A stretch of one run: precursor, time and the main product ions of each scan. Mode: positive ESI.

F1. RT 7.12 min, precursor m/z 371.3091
135.115,0.09  241.095,0.09  250.942,0.08
293.206,0.10  295.183,0.11  296.878,0.08
308.995,0.11  347.080,0.09  368.115,0.10
369.234,0.13  369.296,1.00

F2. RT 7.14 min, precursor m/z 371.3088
125.130,0.06  174.081,0.07  187.946,0.07
207.853,0.05  228.973,0.06  232.935,0.05
233.086,0.06  266.959,0.07  293.214,0.06
299.244,0.06  299.978,0.05  304.902,0.05
308.020,0.05  311.253,0.07  312.253,0.06
321.854,0.07  337.823,0.06  347.180,0.05
355.073,0.05  369.296,1.00

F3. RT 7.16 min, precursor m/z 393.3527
107.077,0.22  107.963,0.23  121.105,0.32
133.088,0.25  151.097,0.54  184.217,0.23
195.124,0.45  213.023,0.20  283.972,0.29
311.258,0.47  318.281,0.24  319.066,0.25
324.900,0.20  328.922,0.25  333.231,0.22
333.283,1.00  334.275,0.22  335.271,0.25
336.318,0.21  350.816,0.21  352.812,0.33
354.238,0.25  377.325,0.21  378.335,0.21
391.091,0.21

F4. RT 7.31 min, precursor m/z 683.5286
147.991,0.07  220.934,0.08  242.928,0.07
247.205,0.07  256.129,0.06  274.081,0.06
320.165,0.07  344.025,0.07  347.818,0.07
355.281,1.00  356.277,0.11  359.120,0.09
380.353,0.07  414.074,0.07  437.230,0.08
445.864,0.07  457.327,0.06  472.792,0.06
474.177,0.06  534.821,0.06  662.427,0.06
680.431,0.09

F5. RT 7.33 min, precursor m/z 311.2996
107.963,0.72  112.019,0.67  219.089,0.64
253.920,0.67  266.183,0.71  272.887,0.72
286.917,0.90  288.710,0.97  293.275,0.60
309.153,0.62  309.207,1.00

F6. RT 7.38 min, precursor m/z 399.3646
107.085,0.95  111.042,0.82  128.951,0.77
158.969,0.93  163.112,0.67  173.085,0.98
173.135,0.81  183.057,1.00  215.067,0.74
219.066,0.61  226.952,0.61  231.083,0.67
261.066,0.65  276.028,0.67  299.176,0.77
311.291,0.68  312.248,0.81  321.042,0.72
331.167,0.75  333.122,0.75  366.023,0.75
379.259,0.86  383.234,0.68  397.237,0.88
397.287,0.65  397.342,0.75  397.723,0.74
397.758,0.81

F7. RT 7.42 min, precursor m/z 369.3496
75.965,0.33  111.113,0.31  137.137,0.32
237.010,0.31  277.213,0.33  293.219,0.40
294.216,0.33  301.141,0.48  301.214,0.29
307.867,0.30  315.687,0.28  321.966,0.26
367.170,0.33  367.288,1.00

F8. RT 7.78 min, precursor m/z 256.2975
125.095,0.52  140.085,1.00  145.015,0.59
155.006,0.58  159.032,0.63  195.914,0.48
200.204,0.56  213.914,0.48  214.214,0.60
230.118,0.58  238.254,0.56  239.148,0.56
247.069,0.75

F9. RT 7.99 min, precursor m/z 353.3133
109.104,0.98  141.166,0.74  149.042,0.72
151.087,0.72  157.079,0.77  158.970,0.88
163.905,0.72  197.105,1.00  217.075,0.84
282.916,0.63  288.026,0.88  288.922,0.61
294.840,0.70  309.158,0.82  331.296,0.97
335.256,0.74  337.156,0.75  351.183,0.56
351.258,0.61

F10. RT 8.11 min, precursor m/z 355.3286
148.038,0.53  190.897,0.44  193.158,0.38
214.990,0.35  215.179,0.47  222.162,0.38
255.103,0.41  268.169,0.48  271.936,0.35
279.196,0.39  288.923,1.00  296.914,0.41
314.291,0.54  331.315,0.44  331.912,0.41
347.112,0.36  353.148,0.52  353.271,0.40
353.406,0.36

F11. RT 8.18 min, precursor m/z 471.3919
140.069,0.87  200.064,0.66  226.954,0.85
254.173,0.75  301.210,0.66  313.224,0.57
365.144,0.82  388.020,0.59  395.927,0.82
417.279,0.66  428.153,0.69  430.206,0.57
433.133,0.62  469.271,1.00  469.336,0.61

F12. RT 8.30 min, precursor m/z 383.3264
152.991,0.42  184.889,0.53  189.038,0.42
273.018,0.40  296.193,0.53  300.148,0.39
303.133,0.40  305.254,0.42  306.244,0.35
306.280,0.49  313.176,0.45  315.087,0.42
330.331,0.51  352.092,0.46  359.124,0.39
366.317,0.49  381.220,0.39  381.298,1.00

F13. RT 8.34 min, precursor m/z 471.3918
164.106,0.84  172.114,0.62  189.109,0.56
200.951,0.66  243.085,1.00  270.976,0.62
325.186,0.56  327.192,0.72  365.200,0.66
375.035,0.55  425.312,0.55  468.522,0.73
468.562,0.66  469.237,0.66  469.272,0.64
469.377,0.52

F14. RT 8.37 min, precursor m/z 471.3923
107.972,0.45  187.076,0.51  193.081,0.45
200.960,0.51  226.951,0.48  265.961,0.86
269.994,0.51  270.983,0.47  287.072,0.47
329.080,0.56  359.885,0.47  382.875,0.60
428.836,0.47  430.292,0.41  444.835,0.55
456.038,0.48  468.292,0.50  468.533,0.33
469.237,0.51  469.273,1.00  469.374,0.44

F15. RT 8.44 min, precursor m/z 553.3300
179.091,0.17  186.826,0.12  189.019,0.14
191.112,0.16  209.111,0.11  226.945,0.26
242.915,0.11  259.030,0.14  270.979,0.15
281.930,0.15  285.099,0.13  288.922,0.13
308.170,0.13  339.060,0.12  348.883,0.13
352.896,0.13  370.160,0.16  396.290,0.14
419.182,0.09  442.856,0.12  486.299,0.12
489.292,0.15  506.380,0.13  529.973,0.14
533.281,0.11  538.490,0.16  544.972,0.11
551.350,1.00

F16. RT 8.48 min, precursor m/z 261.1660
143.076,0.92  144.087,0.78  162.944,0.63
181.118,0.65  209.100,0.75  215.133,0.73
243.083,0.77  245.958,0.80  259.079,0.95
259.116,1.00  259.153,0.47  259.210,0.67
259.276,0.72

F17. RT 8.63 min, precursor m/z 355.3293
131.089,0.74  133.102,0.89  135.111,0.57
167.135,1.00  187.054,0.54  228.933,0.66
244.894,0.75  265.183,0.72  288.911,0.54
298.112,0.54  313.283,0.78  314.323,0.65
333.291,0.63  336.274,0.49  336.780,0.69
345.187,0.57  353.054,0.54  353.297,0.77

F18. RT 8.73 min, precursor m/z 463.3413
177.006,0.64  180.964,0.72  214.124,0.55
242.282,1.00  244.184,0.49  266.133,0.61
313.980,0.55  330.916,0.54  334.174,0.53
334.920,0.58  415.182,0.51  432.237,0.51
444.841,0.66  445.324,0.47  460.766,0.57

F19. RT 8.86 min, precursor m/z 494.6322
137.131,0.72  160.146,0.57  226.942,0.82
242.286,0.57  270.314,0.65  274.802,0.55
277.152,0.72  301.009,0.55  326.069,0.82
349.274,0.66  362.937,0.60  365.022,0.78
366.148,0.54  371.172,0.60  407.105,0.46
491.371,0.63  492.304,1.00  492.554,0.57

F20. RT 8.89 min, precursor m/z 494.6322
195.105,0.46  211.093,0.42  226.951,0.49
240.268,0.61  259.088,0.47  270.316,0.66
281.099,0.59  284.203,0.47  288.921,0.61
327.203,0.53  353.325,0.49  363.188,0.44
363.245,0.59  367.238,0.44  382.007,0.45
397.782,0.45  406.938,0.52  411.127,0.42
413.341,0.46  414.329,0.49  438.812,0.56
446.133,0.45  453.810,0.60  455.126,0.45
461.870,0.54  463.274,1.00  492.171,0.45
492.255,0.48  492.339,0.46  492.568,0.47

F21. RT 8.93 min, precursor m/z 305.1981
148.161,0.60  149.026,0.56  179.178,0.55
229.078,0.49  245.888,0.58  263.911,0.52
288.895,0.60  299.926,0.60  301.129,0.70
303.110,1.00  303.148,0.82

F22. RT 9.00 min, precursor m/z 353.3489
144.159,0.70  144.984,0.85  161.145,0.83
203.144,0.77  215.870,0.88  220.930,0.80
250.907,0.80  275.172,0.92  294.216,0.87
295.283,0.47  309.317,0.72  315.147,0.85
319.297,0.65  331.312,1.00  350.875,0.77
351.182,0.67  351.211,0.85  351.267,0.60

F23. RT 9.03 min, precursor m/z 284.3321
116.116,0.52  153.122,0.55  164.982,0.87
186.992,0.61  204.038,0.57  211.984,1.00
238.221,0.55  247.126,0.69  252.798,0.52
260.080,0.67  264.077,0.52

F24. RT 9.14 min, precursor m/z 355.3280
99.046,0.38  145.013,0.36  217.073,0.39
220.940,0.40  221.925,0.59  227.869,0.39
255.129,0.34  268.053,0.35  288.921,0.42
288.970,0.36  298.302,0.37  304.854,0.49
306.952,0.34  313.287,0.31  314.289,0.39
317.170,0.39  331.291,0.74  336.292,0.46
353.267,1.00

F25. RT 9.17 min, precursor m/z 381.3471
109.099,1.00  127.116,0.56  178.958,0.51
231.285,0.60  242.918,0.52  246.861,0.40
270.306,0.48  271.901,0.46  277.969,0.55
293.081,0.58  311.256,0.53  314.840,0.47
323.149,0.57  340.873,0.53  367.887,0.40
379.248,0.52

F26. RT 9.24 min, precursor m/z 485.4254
132.939,0.64  133.092,0.91  213.071,0.63
226.947,0.52  273.234,0.72  316.744,0.63
335.383,0.61  346.234,0.52  355.268,0.63
375.836,0.52  378.971,0.58  382.287,0.55
437.237,0.52  461.271,0.60  482.267,0.93
483.244,0.51  483.273,1.00  483.809,0.60

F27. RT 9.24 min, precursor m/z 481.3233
108.044,0.55  119.084,0.47  133.086,0.61
140.073,0.53  168.065,1.00  221.217,0.46
259.161,0.42  290.938,0.47  342.240,0.58
411.728,0.42  421.773,0.52  434.072,0.48
441.286,0.45  445.374,0.32  447.377,0.72
477.336,0.53  479.333,0.45

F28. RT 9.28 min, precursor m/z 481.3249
140.071,0.66  155.090,0.74  159.116,0.76
161.105,0.98  199.091,0.78  212.100,1.00
255.927,0.98  288.922,0.88  301.223,0.64
313.675,0.67  323.219,0.76  341.325,0.67
374.253,0.74  381.327,0.86  427.361,0.59
437.254,0.62  441.299,0.52  445.358,0.81
478.359,0.78  479.250,0.69  479.334,0.53
479.526,0.69

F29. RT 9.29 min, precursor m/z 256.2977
72.037,0.91  97.105,0.98  109.102,0.64
113.093,0.70  123.076,0.73  147.023,1.00
147.119,0.89  156.887,0.82  192.915,0.62
213.127,0.86  215.863,0.80  222.159,0.86
237.141,0.75  246.045,0.62  254.147,0.89

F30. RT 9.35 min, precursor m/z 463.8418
158.970,0.65  185.113,0.57  210.111,0.70
226.948,1.00  242.284,0.76  254.303,0.73
268.147,0.90  360.697,0.62  374.010,0.60
380.205,0.67  385.226,0.59  389.711,0.59
393.227,0.84  393.353,0.60  394.237,0.71
425.344,0.83  426.336,0.52  461.237,0.63

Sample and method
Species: Cyanobacteria
MS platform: maXis
Study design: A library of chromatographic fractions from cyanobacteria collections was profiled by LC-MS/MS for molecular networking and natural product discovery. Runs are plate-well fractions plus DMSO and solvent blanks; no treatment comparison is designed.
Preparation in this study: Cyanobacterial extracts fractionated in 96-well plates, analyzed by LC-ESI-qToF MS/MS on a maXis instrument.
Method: LC-ESI-qToF MS/MS, maXis
Study: Cyanobacteria
